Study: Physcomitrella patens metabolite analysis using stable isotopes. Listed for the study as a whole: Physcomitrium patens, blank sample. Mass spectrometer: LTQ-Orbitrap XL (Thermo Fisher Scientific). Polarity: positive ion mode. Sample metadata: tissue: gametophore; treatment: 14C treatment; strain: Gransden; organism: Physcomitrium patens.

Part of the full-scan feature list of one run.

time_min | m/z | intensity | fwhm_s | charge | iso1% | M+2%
6.29 | 191.102 | 3.9e5 | 9 | - | - | -
6.29 | 391.072 | 2.5e5 | 16 | - | - | -
6.32 | 421.151 | 2.9e5 | 7 | - | - | -
6.32 | 420.147 | 2.2e5 | 9 | - | - | -
6.32 | 192.087 | 1.9e5 | 9 | - | - | -
6.32 | 392.076 | 1.7e5 | 16 | 1 | 34 | -
6.32 | 422.154 | 1.7e5 | 7 | - | - | -
6.35 | 244.093 | 6.2e5 | 9 | - | - | -
6.35 | 245.096 | 4.5e5 | 9 | - | - | -
6.35 | 122.075 | 3.8e5 | 10 | - | - | -
6.35 | 367.157 | 2.4e5 | 9 | - | - | -
6.35 | 368.161 | 2.2e5 | 9 | - | - | -
6.35 | 246.100 | 2.1e5 | 9 | - | - | -
6.35 | 396.119 | 1.8e5 | 7 | - | - | -
6.38 | 427.095 | 9.6e5 | 8 | - | - | -
6.38 | 205.082 | 6.6e5 | 10 | - | - | -
6.38 | 429.102 | 6.6e5 | 8 | 1 | 34 | 11
6.38 | 129.066 | 6.2e5 | 8 | - | - | -
6.38 | 206.085 | 4.7e5 | 7 | - | - | -
6.38 | 220.064 | 2.8e5 | 9 | - | - | -
6.38 | 179.020 | 2.5e5 | 10 | 1 | 22 | -
6.38 | 214.051 | 2.0e5 | 8 | - | - | -
6.38 | 207.089 | 1.8e5 | 7 | 1 | 25 | -
6.38 | 229.059 | 1.5e5 | 7 | - | - | -
6.41 | 178.017 | 5.2e5 | 12 | - | - | -
6.41 | 229.130 | 3.0e5 | 10 | - | - | -
6.41 | 214.553 | 2.2e5 | 8 | - | - | -
6.41 | 130.069 | 1.7e5 | 8 | - | - | -
6.41 | 249.037 | 1.6e5 | 6 | - | - | -
6.43 | 134.081 | 9.5e5 | 5 | 1 | 18 | -
6.43 | 174.076 | 7.5e5 | 8 | 1 | 20 | -
6.43 | 544.136 | 7.4e5 | 6 | - | - | -
6.43 | 681.231 | 6.3e5 | 6 | - | - | -
6.43 | 545.139 | 6.0e5 | 6 | 1 | 57 | -
6.43 | 523.206 | 5.0e5 | 6 | - | - | -
6.43 | 543.132 | 5.0e5 | 6 | - | - | -
6.43 | 522.203 | 3.4e5 | 6 | - | - | -
6.43 | 524.210 | 3.4e5 | 6 | - | - | -
6.43 | 247.140 | 2.6e5 | 6 | - | - | -
6.43 | 349.100 | 2.5e5 | 6 | - | - | -
6.43 | 525.213 | 2.1e5 | 5 | - | - | -
6.43 | 350.103 | 1.8e5 | 6 | - | - | -
6.46 | 160.097 | 9.7e5 | 6 | - | - | -
6.46 | 519.178 | 9.2e5 | 8 | - | - | -
6.46 | 521.185 | 8.0e5 | 8 | 1 | 47 | 19
6.46 | 116.071 | 7.0e5 | 5 | - | - | -
6.46 | 203.150 | 5.4e5 | 9 | - | - | -
6.46 | 164.092 | 4.4e5 | 8 | - | - | -
6.46 | 204.154 | 3.6e5 | 6 | - | - | -
6.46 | 161.100 | 2.7e5 | 6 | - | - | -
6.46 | 165.095 | 2.2e5 | 8 | - | - | -
6.46 | 296.134 | 2.2e5 | 11 | - | - | -
6.46 | 484.160 | 1.9e5 | 5 | - | - | -
6.49 | 339.115 | 1.0e6 | 8 | - | - | -
6.49 | 340.118 | 9.2e5 | 8 | - | - | -
6.49 | 209.641 | 7.1e5 | 8 | - | - | -
6.49 | 210.142 | 6.6e5 | 8 | - | - | -
6.49 | 209.139 | 6.2e5 | 8 | - | - | -
6.49 | 317.095 | 5.8e5 | 6 | - | - | -
6.49 | 476.198 | 4.4e5 | 6 | - | - | -
6.49 | 341.121 | 4.3e5 | 6 | 1 | 35 | -
6.49 | 161.058 | 4.0e5 | 6 | - | - | -
6.49 | 322.107 | 3.8e5 | 8 | - | - | -
6.49 | 477.201 | 3.7e5 | 8 | - | - | -
6.49 | 210.644 | 3.6e5 | 8 | - | - | -
6.49 | 502.171 | 3.2e5 | 6 | - | - | -
6.49 | 117.049 | 2.7e5 | 8 | - | - | -
6.49 | 503.174 | 2.5e5 | 6 | 1 | 41 | -
6.49 | 501.168 | 2.5e5 | 6 | - | - | -
6.49 | 211.146 | 1.9e5 | 9 | - | - | -
6.49 | 277.116 | 1.7e5 | 6 | - | - | -
6.49 | 323.111 | 1.7e5 | 6 | - | - | -
6.49 | 491.180 | 1.5e5 | 9 | - | - | -
6.49 | 382.117 | 1.5e5 | 8 | - | - | -
6.49 | 845.291 | 1.5e5 | 9 | 1 | 70 | -
6.51 | 117.074 | 9.3e5 | 6 | - | - | -
6.51 | 620.242 | 5.9e5 | 8 | - | - | -
6.51 | 619.239 | 5.8e5 | 6 | - | - | -
6.51 | 321.104 | 4.3e5 | 6 | - | - | -
6.51 | 621.246 | 4.2e5 | 8 | 1 | 49 | 30
6.51 | 459.190 | 4.0e5 | 6 | - | - | -
6.51 | 184.072 | 3.8e5 | 6 | - | - | -
6.51 | 618.236 | 3.8e5 | 6 | - | - | -
6.51 | 118.077 | 3.0e5 | 6 | - | - | -
6.51 | 460.194 | 2.7e5 | 6 | - | - | -
6.51 | 1187.408 | 2.3e5 | 6 | 1 | 102 | 109
6.51 | 458.187 | 2.2e5 | 6 | - | - | -
6.51 | 478.204 | 2.2e5 | 6 | - | - | -
6.51 | 461.197 | 1.7e5 | 6 | 1 | 33 | -
6.54 | 383.086 | 6.3e5 | 11 | 1 | 36 | 14
6.54 | 289.102 | 5.7e5 | 8 | - | - | -
6.54 | 235.101 | 3.9e5 | 8 | - | - | -
6.54 | 162.095 | 3.8e5 | 10 | - | - | -
6.54 | 388.181 | 3.6e5 | 10 | - | - | -
6.54 | 389.185 | 3.3e5 | 10 | - | - | -
6.54 | 241.103 | 3.0e5 | 10 | - | - | -
6.54 | 124.039 | 2.9e5 | 8 | 1 | 14 | -
6.54 | 290.106 | 2.5e5 | 8 | - | - | -
6.54 | 234.097 | 1.7e5 | 6 | - | - | -
6.54 | 390.188 | 1.5e5 | 10 | - | - | -
6.54 | 242.106 | 1.5e5 | 10 | - | - | -
6.56 | 355.111 | 9.8e5 | 14 | 1 | 18 | 5
6.56 | 343.124 | 7.3e5 | 23 | - | - | -
6.56 | 344.127 | 7.2e5 | 23 | - | - | -
6.56 | 345.130 | 3.6e5 | 23 | - | - | -
6.56 | 686.244 | 3.3e5 | 28 | - | - | -
6.56 | 687.247 | 3.0e5 | 24 | - | - | -
6.56 | 146.053 | 2.5e5 | 21 | - | - | -
6.56 | 688.250 | 2.4e5 | 24 | 1 | 59 | -
6.56 | 289.092 | 2.3e5 | 12 | - | - | -
6.56 | 471.176 | 2.2e5 | 12 | - | - | -
6.56 | 330.130 | 1.8e5 | 19 | - | - | -
6.59 | 327.120 | 1.0e6 | 24 | 1 | 37 | 24
6.59 | 311.127 | 8.2e5 | 10 | - | - | -
6.59 | 163.060 | 6.4e5 | 21 | - | - | -
6.59 | 145.050 | 4.8e5 | 23 | - | - | -
6.59 | 220.064 | 4.6e5 | 10 | - | - | -
6.59 | 312.131 | 3.7e5 | 10 | 1 | 29 | -
6.59 | 164.063 | 3.5e5 | 21 | - | - | -
6.59 | 127.039 | 2.6e5 | 23 | - | - | -
6.59 | 290.095 | 2.5e5 | 12 | - | - | -
6.59 | 524.190 | 2.3e5 | 12 | - | - | -
6.59 | 196.056 | 2.2e5 | 10 | - | - | -
6.59 | 506.180 | 2.1e5 | 28 | - | - | -
6.59 | 472.179 | 2.1e5 | 14 | - | - | -
6.59 | 196.070 | 1.7e5 | 8 | - | - | -
6.59 | 525.193 | 1.6e5 | 23 | - | - | -
6.59 | 221.067 | 1.6e5 | 10 | - | - | -
6.59 | 331.133 | 1.5e5 | 19 | - | - | -
6.62 | 356.149 | 4.9e5 | 10 | 1 | 35 | -
6.62 | 576.136 | 3.7e5 | 18 | - | - | -
6.62 | 391.134 | 2.8e5 | 7 | - | - | -
6.62 | 197.063 | 2.6e5 | 10 | - | - | -
6.62 | 342.079 | 2.0e5 | 9 | - | - | -
6.65 | 235.023 | 5.1e5 | 10 | - | - | -
6.65 | 376.127 | 3.5e5 | 14 | - | - | -
6.65 | 196.060 | 3.4e5 | 14 | - | - | -
6.65 | 255.101 | 2.4e5 | 10 | - | - | -
6.65 | 377.131 | 2.1e5 | 12 | 1 | 26 | -
6.65 | 415.120 | 2.1e5 | 10 | 1 | 41 | -
6.65 | 357.133 | 1.5e5 | 9 | - | - | -
6.68 | 400.175 | 1.0e6 | 7 | - | - | -
6.68 | 308.128 | 9.9e5 | 9 | - | - | -
6.68 | 309.131 | 9.2e5 | 9 | - | - | -
6.68 | 372.118 | 8.9e5 | 16 | - | - | -
6.68 | 401.178 | 4.6e5 | 7 | 1 | 39 | -
6.68 | 310.134 | 3.9e5 | 9 | - | - | -
6.68 | 436.178 | 2.6e5 | 9 | - | - | -
6.68 | 538.180 | 2.5e5 | 16 | - | - | -
6.68 | 539.184 | 2.4e5 | 14 | - | - | -
6.68 | 187.108 | 2.1e5 | 9 | - | - | -
6.68 | 358.117 | 1.7e5 | 12 | - | - | -
6.68 | 311.138 | 1.7e5 | 9 | - | - | -
6.68 | 343.117 | 1.6e5 | 16 | - | - | -
6.68 | 196.073 | 1.5e5 | 14 | - | - | -
6.71 | 205.090 | 9.2e5 | 5 | - | - | -
6.71 | 329.138 | 6.7e5 | 9 | 1 | 36 | -
6.71 | 417.136 | 6.4e5 | 7 | 1 | 41 | -
6.71 | 556.210 | 5.3e5 | 17 | - | - | -
6.71 | 373.122 | 3.7e5 | 16 | 1 | 24 | -
6.71 | 577.139 | 3.5e5 | 18 | 1 | 53 | 23
6.71 | 557.214 | 3.2e5 | 15 | 1 | 41 | -
6.71 | 898.327 | 2.2e5 | 13 | - | - | -
6.74 | 206.122 | 9.0e5 | 9 | - | - | -
6.74 | 400.147 | 8.4e5 | 9 | - | - | -
6.74 | 206.093 | 6.3e5 | 7 | - | - | -
6.74 | 392.149 | 5.6e5 | 7 | - | - | -
6.74 | 555.207 | 5.4e5 | 17 | - | - | -
6.74 | 391.146 | 4.9e5 | 9 | - | - | -
6.74 | 134.081 | 4.8e5 | 9 | - | - | -
6.74 | 401.150 | 3.8e5 | 7 | 1 | 38 | -
6.74 | 393.153 | 3.7e5 | 7 | - | - | -
6.74 | 207.125 | 3.4e5 | 9 | - | - | -
6.74 | 186.076 | 3.1e5 | 9 | - | - | -
6.74 | 899.330 | 2.6e5 | 13 | 1 | 69 | 43
6.74 | 222.079 | 2.6e5 | 11 | - | - | -
6.74 | 263.087 | 2.4e5 | 9 | - | - | -
6.74 | 207.097 | 2.1e5 | 7 | - | - | -
6.74 | 264.091 | 2.1e5 | 7 | - | - | -
6.74 | 319.114 | 2.0e5 | 8 | - | - | -
6.74 | 724.199 | 2.0e5 | 13 | - | - | -
6.74 | 187.079 | 1.8e5 | 9 | - | - | -
6.74 | 353.156 | 1.8e5 | 11 | - | - | -
6.74 | 394.156 | 1.7e5 | 7 | - | - | -
6.74 | 354.159 | 1.5e5 | 8 | - | - | -
6.76 | 520.182 | 2.3e5 | 11 | - | - | -
6.76 | 725.203 | 2.0e5 | 13 | 1 | 69 | 43
6.76 | 521.185 | 1.6e5 | 9 | - | - | -
6.80 | 703.270 | 5.4e5 | 14 | - | - | -
6.80 | 704.273 | 5.4e5 | 16 | 1 | 64 | 42
6.80 | 702.267 | 2.9e5 | 11 | - | - | -
6.80 | 1047.393 | 2.7e5 | 11 | - | - | -
6.80 | 178.107 | 2.3e5 | 11 | - | - | -
6.80 | 523.206 | 1.7e5 | 10 | - | - | -
6.80 | 507.183 | 1.7e5 | 8 | - | - | -
6.80 | 505.176 | 1.5e5 | 14 | - | - | -
6.83 | 322.143 | 5.0e5 | 9 | - | - | -
6.83 | 323.146 | 3.7e5 | 8 | - | - | -
6.83 | 295.096 | 2.6e5 | 8 | - | - | -
6.83 | 242.087 | 2.5e5 | 8 | - | - | -
6.83 | 296.099 | 1.7e5 | 8 | - | - | -
6.87 | 297.137 | 9.7e5 | 9 | - | - | -
6.87 | 238.038 | 8.5e5 | 7 | - | - | -
6.87 | 272.088 | 6.7e5 | 9 | - | - | -
6.87 | 426.156 | 5.6e5 | 5 | - | - | -
6.87 | 239.041 | 5.0e5 | 7 | - | - | -
6.87 | 298.141 | 3.8e5 | 7 | - | - | -
6.87 | 273.091 | 3.6e5 | 7 | - | - | -
6.87 | 175.108 | 2.9e5 | 9 | - | - | -
6.87 | 217.607 | 2.2e5 | 8 | - | - | -
6.87 | 232.115 | 2.2e5 | 7 | - | - | -
6.87 | 258.108 | 2.1e5 | 7 | - | - | -
6.87 | 240.045 | 2.1e5 | 7 | - | - | -
6.87 | 491.191 | 1.6e5 | 6 | - | - | -
6.87 | 176.111 | 1.6e5 | 8 | - | - | -
6.87 | 233.124 | 1.5e5 | 8 | - | - | -
6.89 | 406.165 | 9.9e5 | 6 | - | - | -
6.89 | 208.109 | 8.0e5 | 7 | - | - | -
6.89 | 405.162 | 7.9e5 | 8 | - | - | -
6.89 | 167.093 | 7.5e5 | 6 | - | - | -
6.89 | 386.067 | 7.5e5 | 6 | - | - | -
6.89 | 249.108 | 7.5e5 | 7 | - | - | -
6.89 | 125.043 | 6.8e5 | 5 | - | - | -
6.89 | 219.098 | 6.1e5 | 7 | - | - | -
6.89 | 407.169 | 5.9e5 | 6 | - | - | -
6.89 | 344.134 | 5.6e5 | 6 | - | - | -
6.89 | 261.098 | 5.4e5 | 5 | - | - | -
6.89 | 567.169 | 5.2e5 | 5 | - | - | -
6.89 | 149.100 | 5.2e5 | 5 | - | - | -
6.89 | 235.180 | 5.1e5 | 14 | - | - | -
6.89 | 280.113 | 5.0e5 | 6 | 1 | 29 | -
6.89 | 250.112 | 5.0e5 | 8 | - | - | -
6.89 | 103.066 | 4.9e5 | 8 | - | - | -
6.89 | 224.059 | 4.7e5 | 8 | - | - | -
6.89 | 387.070 | 4.6e5 | 6 | 1 | 36 | -
6.89 | 235.120 | 4.6e5 | 6 | - | - | -
6.89 | 203.103 | 4.5e5 | 7 | - | - | -
6.89 | 297.192 | 4.0e5 | 5 | - | - | -
6.89 | 244.093 | 3.9e5 | 7 | - | - | -
6.89 | 174.076 | 3.8e5 | 6 | - | - | -
6.89 | 180.127 | 3.7e5 | 6 | - | - | -
6.89 | 189.123 | 3.6e5 | 8 | - | - | -
6.89 | 408.172 | 3.4e5 | 6 | - | - | -
6.89 | 568.172 | 3.4e5 | 6 | - | - | -
6.89 | 146.092 | 3.3e5 | 6 | - | - | -
6.89 | 566.165 | 3.3e5 | 5 | - | - | -
6.89 | 220.101 | 3.1e5 | 8 | - | - | -
6.89 | 345.137 | 3.0e5 | 6 | - | - | -
6.89 | 204.106 | 2.9e5 | 7 | - | - | -
6.89 | 180.136 | 2.9e5 | 6 | - | - | -
6.89 | 136.062 | 2.8e5 | 5 | - | - | -
6.89 | 149.601 | 2.7e5 | 6 | - | - | -
6.89 | 298.195 | 2.6e5 | 6 | - | - | -
6.89 | 209.112 | 2.5e5 | 7 | - | - | -
6.89 | 569.176 | 2.4e5 | 5 | 1 | 60 | -
6.89 | 150.103 | 2.4e5 | 5 | - | - | -
6.89 | 180.629 | 2.3e5 | 5 | - | - | -
6.89 | 359.129 | 2.3e5 | 29 | - | - | -
6.89 | 263.124 | 2.2e5 | 5 | - | - | -
6.89 | 501.145 | 2.2e5 | 14 | 1 | 39 | -
6.89 | 310.150 | 2.2e5 | 10 | - | - | -
6.89 | 409.175 | 2.1e5 | 5 | - | - | -
6.89 | 616.192 | 2.0e5 | 5 | - | - | -
6.89 | 126.046 | 2.0e5 | 5 | - | - | -
6.89 | 348.070 | 2.0e5 | 11 | - | - | -
6.89 | 320.145 | 2.0e5 | 5 | - | - | -
6.89 | 372.132 | 2.0e5 | 9 | - | - | -
6.89 | 342.122 | 1.9e5 | 6 | - | - | -
6.89 | 311.153 | 1.9e5 | 7 | - | - | -
6.89 | 190.127 | 1.9e5 | 10 | - | - | -
6.89 | 251.115 | 1.9e5 | 8 | - | - | -
6.89 | 680.187 | 1.8e5 | 9 | 1 | 66 | -
6.89 | 262.102 | 1.8e5 | 10 | - | - | -
6.89 | 181.131 | 1.8e5 | 6 | - | - | -
6.89 | 235.130 | 1.7e5 | 7 | - | - | -
6.89 | 290.135 | 1.7e5 | 6 | - | - | -
6.89 | 346.141 | 1.7e5 | 8 | - | - | -
6.89 | 198.192 | 1.7e5 | 10 | - | - | -
6.89 | 273.154 | 1.7e5 | 6 | - | - | -
6.89 | 618.198 | 1.7e5 | 6 | - | - | -
6.89 | 617.195 | 1.7e5 | 6 | - | - | -
6.89 | 695.207 | 1.7e5 | 5 | - | - | -
6.89 | 359.248 | 1.5e5 | 6 | - | - | -
6.89 | 349.074 | 1.5e5 | 8 | - | - | -
6.89 | 299.199 | 1.5e5 | 9 | - | - | -
6.89 | 175.080 | 1.5e5 | 6 | - | - | -
6.89 | 188.630 | 1.5e5 | 11 | - | - | -
6.92 | 339.092 | 8.9e5 | 12 | - | - | -
6.92 | 357.122 | 8.9e5 | 27 | - | - | -
6.92 | 340.096 | 8.6e5 | 14 | - | - | -
6.92 | 356.119 | 6.5e5 | 31 | - | - | -
6.92 | 308.087 | 6.5e5 | 6 | 2 | 45 | -
6.92 | 307.585 | 5.5e5 | 14 | - | - | -
6.92 | 341.099 | 5.3e5 | 14 | - | - | -
6.92 | 358.126 | 4.5e5 | 29 | - | - | -
6.92 | 203.139 | 3.3e5 | 6 | - | - | -
6.92 | 307.083 | 3.2e5 | 16 | - | - | -
6.92 | 130.086 | 3.2e5 | 6 | - | - | -
6.92 | 342.102 | 3.0e5 | 14 | - | - | -
6.92 | 266.096 | 2.9e5 | 4 | - | - | -
6.92 | 431.195 | 2.8e5 | 6 | - | - | -
6.92 | 430.192 | 2.8e5 | 6 | - | - | -
6.92 | 224.095 | 2.6e5 | 8 | - | - | -
6.92 | 148.060 | 2.5e5 | 21 | - | - | -
6.92 | 414.197 | 2.5e5 | 8 | - | - | -
6.92 | 415.200 | 2.4e5 | 6 | - | - | -
6.92 | 235.093 | 2.3e5 | 11 | - | - | -
6.92 | 225.099 | 2.2e5 | 8 | - | - | -
6.92 | 346.125 | 2.2e5 | 11 | - | - | -
6.92 | 432.199 | 2.2e5 | 4 | - | - | -
6.92 | 614.163 | 2.1e5 | 9 | 1 | 57 | -
6.92 | 351.122 | 2.0e5 | 9 | - | - | -
6.92 | 149.064 | 1.9e5 | 11 | - | - | -
6.92 | 352.126 | 1.8e5 | 6 | - | - | -
6.92 | 197.113 | 1.8e5 | 8 | - | - | -
6.92 | 679.184 | 1.7e5 | 9 | - | - | -
6.92 | 383.138 | 1.7e5 | 6 | - | - | -
6.92 | 275.070 | 1.7e5 | 8 | - | - | -
6.92 | 368.121 | 1.6e5 | 8 | - | - | -
6.92 | 347.128 | 1.6e5 | 8 | - | - | -
6.92 | 171.633 | 1.6e5 | 11 | - | - | -
6.92 | 233.113 | 1.5e5 | 6 | - | - | -
6.92 | 380.084 | 1.5e5 | 6 | - | - | -
6.94 | 256.129 | 9.4e5 | 8 | - | - | -
6.94 | 229.155 | 6.8e5 | 13 | - | - | -
6.94 | 463.213 | 6.6e5 | 9 | 1 | 45 | 23
6.94 | 314.146 | 6.1e5 | 8 | 1 | 36 | -
6.94 | 274.176 | 4.6e5 | 9 | - | - | -
6.94 | 230.158 | 3.9e5 | 11 | - | - | -
6.94 | 257.133 | 3.7e5 | 8 | - | - | -
6.94 | 275.180 | 3.1e5 | 8 | - | - | -
6.94 | 202.180 | 2.8e5 | 6 | - | - | -
6.94 | 122.100 | 1.9e5 | 9 | - | - | -
6.94 | 170.081 | 1.9e5 | 11 | - | - | -
6.94 | 231.161 | 1.7e5 | 13 | - | - | -
6.97 | 701.245 | 1.5e5 | 25 | 1 | 58 | -
7.02 | 356.137 | 8.3e5 | 13 | - | - | -
7.02 | 378.052 | 3.1e5 | 27 | - | - | -
7.02 | 377.048 | 2.5e5 | 29 | - | - | -
7.02 | 379.055 | 2.2e5 | 25 | 1 | 40 | -
7.02 | 158.154 | 2.0e5 | 10 | - | - | -
7.02 | 196.141 | 2.0e5 | 15 | - | - | -
7.02 | 189.644 | 1.7e5 | 15 | 2 | 32 | -
7.02 | 368.084 | 1.4e5 | 13 | - | - | -
7.05 | 373.263 | 9.6e5 | 19 | - | - | -
7.05 | 374.267 | 7.4e5 | 19 | - | - | -
7.05 | 188.640 | 6.8e5 | 19 | - | - | -
7.05 | 375.270 | 4.9e5 | 19 | - | - | -
7.05 | 357.141 | 4.3e5 | 13 | - | - | -
7.05 | 276.101 | 3.7e5 | 21 | - | - | -
7.05 | 292.133 | 3.4e5 | 15 | - | - | -
7.05 | 189.142 | 3.1e5 | 21 | 1 | 17 | -
7.05 | 376.273 | 2.7e5 | 19 | - | - | -
7.05 | 294.139 | 2.1e5 | 13 | - | - | -
7.05 | 358.144 | 1.8e5 | 12 | - | - | -
7.05 | 328.103 | 1.4e5 | 12 | - | - | -
7.07 | 293.136 | 3.6e5 | 15 | - | - | -
7.07 | 177.647 | 1.7e5 | 13 | - | - | -
7.13 | 381.079 | 6.1e5 | 39 | - | - | -
7.16 | 382.083 | 5.7e5 | 36 | - | - | -
7.22 | 160.060 | 1.6e5 | 11 | - | - | -
7.25 | 250.038 | 3.0e5 | 12 | - | - | -
7.28 | 582.197 | 2.4e5 | 15 | 1 | 46 | 19
7.28 | 251.041 | 2.4e5 | 12 | - | - | -
7.28 | 260.160 | 1.7e5 | 15 | - | - | -
7.28 | 297.265 | 1.7e5 | 22 | - | - | -
7.28 | 577.163 | 1.6e5 | 15 | - | - | -
7.28 | 578.166 | 1.5e5 | 12 | 1 | 50 | 26
7.31 | 212.125 | 4.0e5 | 20 | - | - | -
7.31 | 241.155 | 3.8e5 | 26 | - | - | -
7.31 | 581.194 | 3.6e5 | 14 | - | - | -
7.31 | 580.191 | 3.0e5 | 14 | - | - | -
7.31 | 149.136 | 3.0e5 | 22 | - | - | -
7.31 | 149.638 | 2.2e5 | 20 | - | - | -
7.35 | 212.627 | 2.6e5 | 20 | - | - | -
7.35 | 213.128 | 1.6e5 | 18 | - | - | -
7.38 | 242.158 | 2.3e5 | 29 | - | - | -
7.45 | 158.092 | 2.4e5 | 13 | - | - | -
7.49 | 150.058 | 3.6e5 | 15 | - | - | -
7.52 | 170.081 | 2.4e5 | 44 | - | - | -
7.67 | 210.061 | 6.9e5 | 11 | - | - | -
7.71 | 305.063 | 1.9e5 | 72 | - | - | -
7.79 | 231.994 | 2.4e5 | 29 | - | - | -
7.82 | 284.134 | 8.3e5 | 65 | - | - | -
7.82 | 285.137 | 6.8e5 | 65 | - | - | -
7.82 | 211.064 | 4.3e5 | 36 | - | - | -
7.82 | 230.990 | 4.2e5 | 34 | - | - | -
7.82 | 286.141 | 3.5e5 | 65 | - | - | -
7.82 | 306.067 | 1.6e5 | 65 | - | - | -
7.86 | 193.034 | 1.8e5 | 43 | - | - | -
8.24 | 118.086 | 3.8e5 | 14 | - | - | -
8.35 | 195.088 | 1.5e5 | 174 | - | - | -
8.46 | 322.969 | 1.8e5 | 29 | - | - | -
8.50 | 321.962 | 1.7e5 | 9 | - | - | -
8.54 | 119.090 | 3.0e5 | 11 | - | - | -
8.54 | 101.060 | 2.7e5 | 46 | - | - | -
8.57 | 118.086 | 7.2e5 | 22 | - | - | -
8.65 | 119.090 | 3.8e5 | 7 | - | - | -
8.79 | 118.086 | 1.0e6 | 20 | 1 | 1 | 15
8.79 | 119.090 | 4.5e5 | 22 | - | - | -
